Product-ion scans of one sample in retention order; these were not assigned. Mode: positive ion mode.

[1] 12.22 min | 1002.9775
675.660 100
619.608 95
111.114 43
647.644 35
634.693 32
703.684 27
206.066 23
689.659 23
547.573 22
773.459 22
155.174 20
799.810 19
580.555 18
226.954 16
648.499 14
923.099 13
689.725 13
743.737 12
447.286 12
673.635 12
171.137 11
447.943 11
59.060 11
640.178 10
579.007 10
228.045 10
659.704 10
811.811 9

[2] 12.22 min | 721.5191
59.061 100
397.286 31
60.042 12
603.665 11
663.435 9
430.659 6
166.900 5
704.731 5
181.854 5
203.174 4
495.258 4
518.181 3
327.277 3
60.064 3
400.433 3
456.056 3

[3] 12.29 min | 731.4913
69.045 100
85.096 25
340.290 10
326.803 8
270.059 7
123.016 7
280.869 7
688.530 6
421.142 6
591.207 6
445.071 5
471.323 5
429.294 5
390.779 4
234.922 4
268.965 4
412.674 4
63.927 4
435.251 4
454.133 4
663.470 4
725.966 4
68.965 4
372.845 4
398.218 4
493.866 4
691.607 4
607.384 4

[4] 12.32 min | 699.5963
105.002 100
99.115 33
59.058 27
269.285 15
253.285 14
429.307 14
87.022 14
107.015 13
139.142 12
259.165 10
71.094 10
312.300 10
337.280 10
185.988 9
253.317 9
73.033 9
139.168 9
43.065 8
495.335 7
358.292 7
320.102 7
268.174 6
141.153 6
678.288 6
125.134 6
126.002 5
299.060 5
43.052 5

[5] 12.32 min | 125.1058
96.067 100
54.036 55
69.045 47
96.091 34
95.058 27
125.102 23
109.073 22
110.084 16
105.959 12
69.064 12
109.099 12
93.984 11
120.997 11

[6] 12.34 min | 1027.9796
983.987 100
1027.977 62
695.698 33
739.693 18
984.996 13
355.333 6
984.156 6
81.071 6
681.691 5
696.705 4
137.129 4
97.099 3
193.190 3
707.712 3

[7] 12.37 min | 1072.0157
45.045 100
1072.030 29
571.334 8
842.070 7
313.266 6
59.064 6
556.997 5
533.950 4
369.372 4
113.058 4
44.933 4
376.112 3
779.456 3
551.736 3
280.013 3
320.328 3
67.956 3
179.171 3
628.782 3

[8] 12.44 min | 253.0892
59.062 100
116.967 34
42.033 11
98.989 8
108.924 6
148.069 6
111.076 5
43.901 4
197.128 3

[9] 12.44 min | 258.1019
106.062 100
93.058 47
240.083 28
192.852 22
99.133 15
212.196 14
139.132 12
125.005 12
151.928 10
107.979 10
106.102 10
124.097 9
92.047 8
240.037 7
172.965 7

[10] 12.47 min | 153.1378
96.066 100
81.044 50
56.052 42
81.075 32
69.042 23
54.036 22
137.105 19
95.061 18
136.072 16
83.066 11
96.110 10
106.872 8
69.072 8
153.139 8
75.022 7
139.826 7
69.927 7

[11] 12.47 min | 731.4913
69.045 100
57.068 12
731.492 7
264.855 7
57.081 7
616.261 6
298.226 5
535.567 5
235.227 5
400.813 4
473.129 4
612.253 4
452.057 4
323.199 4
540.581 4
527.654 4
327.125 3
170.099 3
118.084 3
322.807 3
281.939 3
690.939 3
522.597 3
666.714 3
158.042 3
305.692 3
305.883 3
440.213 3

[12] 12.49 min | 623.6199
59.061 100
615.174 18
60.079 16
309.325 12
153.063 10
123.085 10
236.228 8
109.102 6
59.091 6
606.613 4
615.288 4
377.025 4
398.436 4
463.162 4
449.810 4
248.286 4
202.978 4
524.621 4
82.086 4
615.045 4
606.910 4
410.693 3
327.343 3
578.359 3
542.089 3
228.904 3
254.720 3
472.007 3

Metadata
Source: Mus musculus
This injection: method: Q-TOF positive mode, MS/MS, CSH column
Dataset: Metabolomics Workbench ST000321 - GNPS - Effects of LGG on current drinkers gut metabolism
